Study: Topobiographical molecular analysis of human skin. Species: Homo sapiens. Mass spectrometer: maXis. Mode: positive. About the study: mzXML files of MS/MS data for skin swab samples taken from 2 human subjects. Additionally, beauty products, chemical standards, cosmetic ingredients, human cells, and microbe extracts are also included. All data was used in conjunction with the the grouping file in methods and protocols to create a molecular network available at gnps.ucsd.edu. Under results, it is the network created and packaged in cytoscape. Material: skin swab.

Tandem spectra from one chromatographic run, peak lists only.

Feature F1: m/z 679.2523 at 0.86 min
strong (>30%): 337.1017 365.1338 366.1353
medium (5-30%): 143.0757 338.1082 573.5666
weak (<5%): 123.0461 164.0772 197.0020 237.1077 284.0309 324.0704 364.9088 499.5313

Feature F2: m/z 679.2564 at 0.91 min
strong (>30%): 337.1011 365.1330 366.1389
medium (5-30%): 105.0370 163.0727 338.1089 367.1385 368.1463 387.0418 389.0196 483.0640
weak (<5%): 146.0566 188.0673 531.0836

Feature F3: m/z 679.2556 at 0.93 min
strong (>30%): 337.1041 365.1330
medium (5-30%): 338.1077 366.1363
weak (<5%): 163.0721 261.0440 276.9389 323.9917 367.1401 383.1086 436.2183 513.0544 598.5252 677.3245

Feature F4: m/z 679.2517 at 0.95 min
strong (>30%): 337.1027 365.1336
medium (5-30%): 338.1057 339.1089 366.1385
weak (<5%): 123.0527 261.1056 317.1891 367.1454 368.1499 393.1320 410.0880 522.5865 651.5533

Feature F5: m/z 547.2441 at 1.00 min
strong (>30%): 146.0573 188.0678 205.0966
medium (5-30%): 105.0369 118.0662 132.0809 206.1001 233.0757 320.9142 327.1053 337.1087 517.9880 526.2150 526.9814

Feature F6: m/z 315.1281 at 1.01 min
strong (>30%): 105.0329 149.0582 177.0900
medium (5-30%): 106.0347 150.0598 157.0831 178.0912 183.0974 313.1611
weak (<5%): 164.0746 208.1154 243.1366 269.0128 279.2363

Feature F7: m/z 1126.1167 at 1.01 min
strong (>30%): 188.0696 205.0958 922.0107
medium (5-30%): 118.0655 119.0694 145.0826 146.0576 189.0720 206.0978 337.0975 766.5279 870.8726 923.0298 937.4584

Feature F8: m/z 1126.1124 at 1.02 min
strong (>30%): 146.0573 188.0689 205.0958 922.0065
medium (5-30%): 132.0826 144.0881 147.0683 189.0745 206.0994 207.1013 317.8195 782.1676 789.9862 923.0007

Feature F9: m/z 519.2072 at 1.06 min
strong (>30%): 188.0695 205.0946
medium (5-30%): 118.0655 133.0854 144.0808 146.0571 170.0619 189.0708 206.0962 223.1038 337.1046 365.1320 498.4832 508.0051

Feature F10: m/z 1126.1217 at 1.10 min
strong (>30%): 188.0692 205.0959 922.0049
medium (5-30%): 146.0600 189.0699 206.0986 607.4637 923.0036 991.0336
weak (<5%): 134.0618 143.0686 207.0984 731.4461 944.0376

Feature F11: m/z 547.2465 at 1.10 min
strong (>30%): 146.0588 188.0683 205.0957
medium (5-30%): 118.0637 143.0708 144.0797 179.1162 194.0024 206.0995 249.1470 249.9573 337.1017 451.1172 480.9814

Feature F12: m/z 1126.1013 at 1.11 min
strong (>30%): 188.0690 205.0956 206.0975 922.0108
medium (5-30%): 146.0595 189.0704 923.0096
weak (<5%): 90.9335 118.0683 140.0455 142.0619 170.0599 577.8641 819.2158

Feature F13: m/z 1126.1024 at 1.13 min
strong (>30%): 188.0701 205.0962
medium (5-30%): 118.0639 146.0596 189.0745 206.1000 922.0101 923.0054
weak (<5%): 144.0754 147.0601 677.9835 715.0692 784.5045 812.4810

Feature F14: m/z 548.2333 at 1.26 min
strong (>30%): 146.0577 188.0697 205.0953
medium (5-30%): 115.0546 132.0786 144.0786 159.0916 206.1035 249.1188 321.1117 337.1002 338.1063 510.4994 526.9853

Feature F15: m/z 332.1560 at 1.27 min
strong (>30%): 149.0587
medium (5-30%): 105.0322 150.0614 188.0726
weak (<5%): 151.0945 159.0930 199.1763 223.0829 223.9538 237.0342 237.0678 265.1528 295.1511 315.1488

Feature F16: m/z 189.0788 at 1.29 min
strong (>30%): 146.0584
medium (5-30%): 91.0540 115.0539 116.0554 117.0571 118.0642 142.0641 143.0705 144.0792 147.0612 155.0593 170.0587 171.0615
weak (<5%): 119.0681

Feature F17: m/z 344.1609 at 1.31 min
strong (>30%): 163.0745
medium (5-30%): 105.0330 164.0782 183.0969 184.1003
weak (<5%): 105.0613 106.0337 165.0845 183.1484 221.1125 227.0676 232.9987 291.0427 331.0072

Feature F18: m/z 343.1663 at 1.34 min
strong (>30%): 105.0321 163.0736
medium (5-30%): 106.0356 164.0766 183.0986
weak (<5%): 103.0516 110.0710 184.0158 184.0992 185.1078 207.0583 224.0876 226.0114 341.2694

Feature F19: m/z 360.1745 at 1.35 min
strong (>30%): 163.0741
medium (5-30%): 105.0327 164.0765 303.1076 305.0456 321.1051 328.1812
weak (<5%): 145.0969 170.0878 178.0906 201.9974 209.0571 247.0426 340.1595

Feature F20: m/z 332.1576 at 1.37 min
strong (>30%): 149.0581
medium (5-30%): 105.0332 150.0614 312.1491 315.1191 316.1276
weak (<5%): 175.0367 191.9668 217.0827 264.0854 280.9930 284.0741 309.0678 313.1475

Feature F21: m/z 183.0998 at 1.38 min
strong (>30%): 183.0980
medium (5-30%): 97.9669 99.0461 109.0643 113.9606 117.9806 123.0482 123.0809 133.0270 137.0990 141.9579 159.9679 165.0912 181.0833

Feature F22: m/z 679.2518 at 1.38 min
strong (>30%): 337.1032 365.1335
medium (5-30%): 338.1029 366.1357
weak (<5%): 199.0638 254.9070 295.1578 334.1689 337.1594 339.1143 359.9579 384.0966 388.9212 585.1227

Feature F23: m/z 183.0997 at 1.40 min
strong (>30%): 183.0981
medium (5-30%): 97.9681 118.0441 123.0420 133.0261 141.9569 149.0578 159.9693 165.0874 181.0824
weak (<5%): 109.0676 133.0463 152.9624 159.0660

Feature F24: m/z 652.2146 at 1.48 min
strong (>30%): 337.1021
medium (5-30%): 139.0380 149.0243 313.1581 338.1048 338.1531 339.1170 365.1379 388.0630 560.5423 573.7043
weak (<5%): 173.0826 240.0617 330.0675

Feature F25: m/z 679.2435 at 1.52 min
strong (>30%): 337.1010 365.1338
medium (5-30%): 160.9874 188.9898 220.0584 229.1215 324.7255 335.0527 338.1088 366.1368 367.1425 492.0100 510.1850 603.0763

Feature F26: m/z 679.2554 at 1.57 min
strong (>30%): 337.1040 365.1347 366.1358
medium (5-30%): 338.1018
weak (<5%): 169.0832 229.1095 260.9866 336.1453 337.1704 340.2256 367.2517 482.2250 526.5341 679.2554

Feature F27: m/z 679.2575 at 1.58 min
strong (>30%): 337.1038 365.1337 366.1391
medium (5-30%): 301.0723 338.1029 480.0838 491.5648 519.0563 601.5589
weak (<5%): 167.0394 229.9921 238.0606 535.2147 569.9249

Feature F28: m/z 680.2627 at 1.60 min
strong (>30%): 337.1024 365.1348
medium (5-30%): 271.1529 338.1071 366.1381 367.1397
weak (<5%): 193.0124 205.0237 231.0456 251.0115 257.2711 365.0416 487.0703 493.1045

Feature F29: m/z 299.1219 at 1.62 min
strong (>30%): 177.0906
medium (5-30%): 103.0718 105.0316 123.0447 131.1043 137.1480 138.0645 178.0959 205.0778 236.1290 239.0003 257.2423 263.2384 266.0309

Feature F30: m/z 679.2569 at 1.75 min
strong (>30%): 337.1017 365.1345
medium (5-30%): 338.1046 366.1373 368.1432
weak (<5%): 130.1068 211.1117 228.0634 232.0135 367.1355 447.0725 525.1801 575.6155 635.1992

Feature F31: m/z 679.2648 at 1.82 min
strong (>30%): 337.1031 365.1352 366.1376
medium (5-30%): 338.1059 367.1372
weak (<5%): 148.0503 244.9535 265.1399 349.0763 477.1219 498.0570 580.5440 590.2897 601.5541

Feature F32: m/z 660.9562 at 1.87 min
strong (>30%): 365.1357 366.1369
medium (5-30%): 110.0758 137.0642 198.1057 234.0744 337.1012 408.1858 474.2298 500.2468 555.8361 560.6132 604.0388 660.9648

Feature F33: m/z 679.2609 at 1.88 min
strong (>30%): 337.1033 365.1351
medium (5-30%): 338.1070 366.1365 367.1394
weak (<5%): 167.0703 175.1078 258.1072 304.0569 366.0756 534.1116 583.2490 597.2465 637.3425

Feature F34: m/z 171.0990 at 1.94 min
strong (>30%): 141.0534 169.0480 171.0972
medium (5-30%): 95.0495 109.0262 123.0820 125.0585 126.0309 132.0050 139.0423 142.0573 147.0457 150.0148 165.0668

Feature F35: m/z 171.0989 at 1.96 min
strong (>30%): 141.0532 169.0487 171.0985
medium (5-30%): 109.0271 109.0645 110.0341 111.0065 111.0415 123.0804 125.0549 125.0944 126.0306 135.0767 142.0538

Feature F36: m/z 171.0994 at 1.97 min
strong (>30%): 169.0483 171.0985
medium (5-30%): 109.0278 109.0644 111.0073 126.0316 141.0525 142.0607
weak (<5%): 94.0366 111.0437 125.0574 151.0766 153.0921 155.1009

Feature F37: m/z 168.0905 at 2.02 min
strong (>30%): 141.0531 149.1154 168.0914
medium (5-30%): 110.0320 111.0066 117.0894 123.0769 125.0595 126.0301 131.1036 145.0634 150.1226 151.0741 154.0255

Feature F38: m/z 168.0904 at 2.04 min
strong (>30%): 149.1179 168.0892
medium (5-30%): 98.0323 109.0629 117.0895 125.0605 126.0305 133.0280 141.0529 147.0360 150.1205 151.0424 156.0266 166.1447

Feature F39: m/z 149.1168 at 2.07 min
strong (>30%): 105.0323
medium (5-30%): 104.0551 106.0347 107.0474 110.0716 112.0474 113.9607 117.0840 120.0237 122.0359 132.0050 133.1014 140.0244 147.0481

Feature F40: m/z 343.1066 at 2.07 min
strong (>30%): 105.0322 163.0734
medium (5-30%): 116.0679 123.0432 164.0772 171.0980 199.0583 230.1308 239.0618 251.1004 270.0850 287.1723 309.1324 328.1745

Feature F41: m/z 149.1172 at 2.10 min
strong (>30%): 105.0325
medium (5-30%): 95.0844 107.0885 109.0623 109.0976 111.9842 112.9583 116.0558 116.8539 131.0883 132.0077 133.0670 143.0376 147.0432

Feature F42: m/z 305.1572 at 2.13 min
strong (>30%): 137.0588 305.1564
medium (5-30%): 94.0415 111.0458 122.0353 135.0421 138.0614 152.0609 153.0666 213.0883 239.0670 241.0889 273.1078 288.1772

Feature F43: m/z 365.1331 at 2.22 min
strong (>30%): 365.1339
medium (5-30%): 167.0684
weak (<5%): 122.0372 125.0554 127.0387 168.0731 171.0919 174.0912 192.0717 243.1001 268.0647 274.0876 336.1272 345.1389

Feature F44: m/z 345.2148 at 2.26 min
strong (>30%): 105.0328 163.0736 185.0797
medium (5-30%): 110.0355 125.0582 133.0838 153.0517 154.0606 164.0774 167.0651 214.1190 246.1401 327.1966 328.1987

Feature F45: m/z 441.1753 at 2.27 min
strong (>30%): 441.1728
medium (5-30%): 111.0730 184.0846 189.0773 223.0843 237.0800 239.0955 251.1224 257.0956 289.0045 289.0721 291.0970 296.0739 311.0530

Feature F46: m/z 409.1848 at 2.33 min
strong (>30%): 409.1812
medium (5-30%): 136.0744 141.0918 160.1234 164.1153 177.0894 197.1274 209.0757 225.0381 225.1108 258.1359 259.2390 261.1536 367.0384

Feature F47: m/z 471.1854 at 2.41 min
strong (>30%): 471.1805
medium (5-30%): 120.0803 153.0706 181.0488 192.0744 215.1520 229.0795 243.0812 245.0749 281.1324 283.1506 405.4030 439.7257 440.7560

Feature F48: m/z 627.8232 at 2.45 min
strong (>30%): 283.1514 627.8180
medium (5-30%): 187.1054 253.0921 284.1537 313.1581 355.1778 365.1350 366.1401 394.1891 411.7043 464.1764 480.2182 595.2851

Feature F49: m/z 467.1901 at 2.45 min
strong (>30%): 467.1859
medium (5-30%): 105.0267 108.0432 155.0769 179.0072 185.1179 198.0833 208.9049 239.1325 283.1494 381.1154 417.6554 435.2222 464.1851

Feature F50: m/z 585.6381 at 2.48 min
strong (>30%): 585.6338
medium (5-30%): 102.0519 129.1008 181.0493 186.1234 217.0809 220.1057 253.0923 298.1358 322.1335 323.1466 481.7321 506.6707 579.9628

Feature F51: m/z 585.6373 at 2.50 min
strong (>30%): 585.6324
medium (5-30%): 129.1001 181.0467 186.1174 203.0604 217.0822 283.1493 323.1525 365.1384 393.1478 481.7408 504.2689
weak (<5%): 310.1295 368.2433

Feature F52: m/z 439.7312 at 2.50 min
strong (>30%): 437.2321
medium (5-30%): 106.0473 110.0716 115.0386 239.1246 251.1281 253.0916 280.1241 359.1400 426.6790 431.2084 434.9747 435.2327 439.7292

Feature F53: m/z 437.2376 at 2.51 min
strong (>30%): 437.2332
medium (5-30%): 120.0803 186.0930 233.1303 303.0905 387.8753 408.7364 417.2683
weak (<5%): 110.0696 185.0585 205.1148 272.0540 395.8962 425.9648

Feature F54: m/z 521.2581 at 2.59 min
strong (>30%): 521.2543
medium (5-30%): 126.0524 178.9965 181.0493 195.0784 207.1357 234.1566 247.1334 316.1312 319.2283 337.1033 411.1475 427.1431 430.9234

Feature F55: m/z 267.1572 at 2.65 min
strong (>30%): 249.1110
medium (5-30%): 115.0543 116.0602 128.0601 189.0892 219.1007 250.1130 267.1540
weak (<5%): 129.0677 141.0675 144.0551 204.0767 221.1145 231.1008

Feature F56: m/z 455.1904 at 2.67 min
strong (>30%): 239.0882
medium (5-30%): 240.0910 241.1016
weak (<5%): 120.0825 136.0698 181.0485 453.1379

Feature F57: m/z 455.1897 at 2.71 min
strong (>30%): 239.0872
medium (5-30%): 227.0910 240.0905 241.1023
weak (<5%): 120.0787 133.0509 155.0644 175.0789 209.0787 269.1432 348.1111 399.2418 453.2327 453.3462

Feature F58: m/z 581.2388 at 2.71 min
strong (>30%): 337.1006 365.1362 366.1361
medium (5-30%): 209.0728 241.1089 265.1033 265.1397 267.1548 268.1515 338.1111 367.1382 417.1583 578.1847 579.2068

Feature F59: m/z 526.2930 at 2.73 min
strong (>30%): 181.0493 281.1367 283.1463 526.2908
medium (5-30%): 123.0439 169.0833 197.0084 219.0966 267.1559 268.0771 282.1371 284.1146 313.0834 324.1491

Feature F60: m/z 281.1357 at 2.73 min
strong (>30%): 281.1345
medium (5-30%): 126.0993 135.0790 139.0376 155.0723 165.0887 191.1910 204.0683 207.0656 239.0883 251.1265 265.1457 266.1833 279.1186

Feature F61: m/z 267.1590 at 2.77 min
strong (>30%): 265.1020 265.1414
medium (5-30%): 111.0440 134.0665 147.1107 173.0942 175.1130 194.0910 221.0770 231.0273 249.1107 249.1510 249.1784 250.1145

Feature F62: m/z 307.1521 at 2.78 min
strong (>30%): 307.1507
medium (5-30%): 121.0691 129.0499 177.1314 179.0948 181.0485 189.0936 189.1155 197.0011 201.1070 226.0950 286.0916 289.1413 305.1276

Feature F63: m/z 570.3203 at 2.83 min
strong (>30%): 181.0517 183.1135 185.1205 223.0769 283.1255 323.1368 340.0679 361.1621 362.1621 387.1376 422.9212 567.5399 568.3090 570.3185

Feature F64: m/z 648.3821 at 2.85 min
strong (>30%): 337.1047 631.3508 632.3548 648.3777
medium (5-30%): 133.0877 149.0580 175.0921 181.0487 287.1481 303.1216 307.1481 338.1068 349.1797 633.3638

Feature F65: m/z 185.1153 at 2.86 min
strong (>30%): 185.1136
medium (5-30%): 121.0977 151.0730 163.0602 167.1038
weak (<5%): 92.0575 109.0982 117.9397 119.0403 123.0417 123.1145 160.0721 165.0954 183.0679

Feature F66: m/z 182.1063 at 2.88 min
strong (>30%): 163.1322 182.1051
medium (5-30%): 107.0694 164.1348
weak (<5%): 129.0223 145.0171 154.0723

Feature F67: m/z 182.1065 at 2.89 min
strong (>30%): 163.1319 182.1052
medium (5-30%): 107.0691 164.1362
weak (<5%): 131.0375 154.0732 163.0249

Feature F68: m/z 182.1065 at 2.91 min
strong (>30%): 163.1319 182.1049
medium (5-30%): 107.0699 164.1348
weak (<5%): 108.0722 154.0739 163.0254 180.0723

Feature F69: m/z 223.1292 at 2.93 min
strong (>30%): 223.1286
medium (5-30%): 160.0757 207.0642 207.1350 209.1522 214.1189 221.1121
weak (<5%): 95.0864 123.0782 163.1319 164.1358 173.1272 185.0423 203.1057

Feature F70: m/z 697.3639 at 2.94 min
strong (>30%): 697.3596
weak (<5%): 120.0542 131.0702 133.0831 163.0830 225.1277 283.0801 391.1243 446.0100 542.8450 550.1792 625.0339 677.3837 695.4105

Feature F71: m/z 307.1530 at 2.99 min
strong (>30%): 307.1505
medium (5-30%): 133.0991 168.0622 191.0838 201.1092 212.0864 225.1515 235.1037 250.1398 263.0977 267.1508 291.1004 292.0511 305.1360

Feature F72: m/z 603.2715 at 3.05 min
strong (>30%): 245.0678 415.1620
medium (5-30%): 153.0220 209.0473 227.0576 246.0697 263.0779 416.1657 417.1693
weak (<5%): 191.0340 228.0583 307.1483 365.1358 433.1704

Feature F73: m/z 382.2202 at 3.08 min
strong (>30%): 373.2119
medium (5-30%): 133.0840 207.0670 248.1401 249.1125 303.1423 362.2290 365.1915 371.2286 371.7360 373.7154 374.2115 380.1839 382.2184

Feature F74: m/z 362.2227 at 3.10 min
strong (>30%): 105.0326 133.0842 163.0743
medium (5-30%): 177.1113 181.0474 197.1190 199.1244 221.1344 243.1506 287.1721 325.2035 343.1478 360.1552 362.2187

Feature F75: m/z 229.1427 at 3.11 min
strong (>30%): 229.1402
medium (5-30%): 99.0439 109.1003 119.0860 121.1004 127.1109 133.0986 135.1168 145.0981 149.1327 155.1067 186.9545 192.1065 209.1520

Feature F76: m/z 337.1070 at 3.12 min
strong (>30%): 337.1039
medium (5-30%): 335.1801
weak (<5%): 120.0802 127.0790 150.0576 158.9908 159.0635 177.0719 221.1599 242.1858 289.0891 301.1483 311.1210 325.0660

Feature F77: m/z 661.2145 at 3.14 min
strong (>30%): 181.0487 301.1060 319.1139 365.1337
medium (5-30%): 140.0431 149.0544 177.0530 265.0912 320.1473 343.1010 349.1529 351.1734 351.2122 403.1320

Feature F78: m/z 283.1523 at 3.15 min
strong (>30%): 283.1499
medium (5-30%): 123.0813 151.0724 181.0647 253.0839 269.1389 281.1317
weak (<5%): 97.0662 107.0473 153.0676 161.0573 165.0669 192.0853 267.0501

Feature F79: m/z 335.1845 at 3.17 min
strong (>30%): 335.1805
medium (5-30%): 105.0328 106.0360 107.0485 109.0645 111.0394 125.0766 133.0555 149.0573 150.0673 166.0823 267.1149 301.1619 317.1797

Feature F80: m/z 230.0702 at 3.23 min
strong (>30%): 105.0327 149.0584 211.0951 230.0690
medium (5-30%): 106.0371 150.0627 178.9979 212.0992
weak (<5%): 135.0997 151.0599 209.0629 213.1065 217.0751 228.2286

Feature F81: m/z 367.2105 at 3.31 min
strong (>30%): 365.1341 367.2078
medium (5-30%): 167.0684 251.1236 291.1552 309.1627 310.1726 365.1902
weak (<5%): 183.1020 185.0800 205.1306 252.1219 291.1072 349.1871

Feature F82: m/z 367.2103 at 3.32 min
strong (>30%): 365.1349 367.2091
medium (5-30%): 185.1159 251.1258 252.1259 309.1653 349.2034 365.1908
weak (<5%): 97.0623 221.0800 243.0970 245.1526 294.1486 347.1903

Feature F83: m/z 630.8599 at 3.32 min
strong (>30%): 628.3790 630.8566
medium (5-30%): 133.0830 261.1360 267.1622 271.1397 337.1038 349.1766 619.8804 620.3671 620.8713 622.3541 622.8431 628.8826

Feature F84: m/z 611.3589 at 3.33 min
strong (>30%): 611.3527
medium (5-30%): 119.0498 133.0834 134.0872 167.1036 267.1541 337.0995 351.1222 486.3070 567.3350 589.3432 609.2408 609.3167 609.3464

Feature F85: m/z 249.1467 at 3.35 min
strong (>30%): 249.1447
medium (5-30%): 151.1165 157.0539 159.0485 160.9875 175.1105 176.0800 189.0801 193.0866 204.0796 205.0977 208.0867 217.0429 247.1286

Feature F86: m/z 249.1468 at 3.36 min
strong (>30%): 249.1453
medium (5-30%): 105.0328 151.1115 247.1227
weak (<5%): 98.9656 169.1220 173.0434 191.0561 197.0130 215.1212 220.0867 221.0735 231.1452 236.1198

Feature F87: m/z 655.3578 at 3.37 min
strong (>30%): 652.8680 655.3502
medium (5-30%): 133.0835 259.0534 313.1540 337.1035 343.0977 365.1350 451.0962 644.3552 645.3579 652.3393 653.3734
weak (<5%): 393.2151

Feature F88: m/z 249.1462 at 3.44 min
strong (>30%): 249.1449
medium (5-30%): 99.0408 133.0578 141.0732 147.0505 167.1036 175.1126 188.0672 205.1603 229.1215 247.1431
weak (<5%): 111.0457 155.1116 200.1143

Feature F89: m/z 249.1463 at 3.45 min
strong (>30%): 249.1451
medium (5-30%): 95.0999 119.0911 131.0474 143.1089 151.0090 166.9829 178.0827 207.1013 212.0285 226.1011 229.0945 243.1211 247.1337

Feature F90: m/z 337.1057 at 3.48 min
strong (>30%): 335.1818 337.1039
medium (5-30%): 303.1597
weak (<5%): 107.0494 134.0895 150.0625 172.9859 193.9803 199.0891 252.0994 284.1313 288.1097 293.1904 335.1305

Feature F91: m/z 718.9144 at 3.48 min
strong (>30%): 181.0487 343.1037 716.4283 716.9360 718.9056
medium (5-30%): 129.0983 133.0827 173.1324 199.0580 233.0768 344.1056 347.1697 351.1946 365.1340
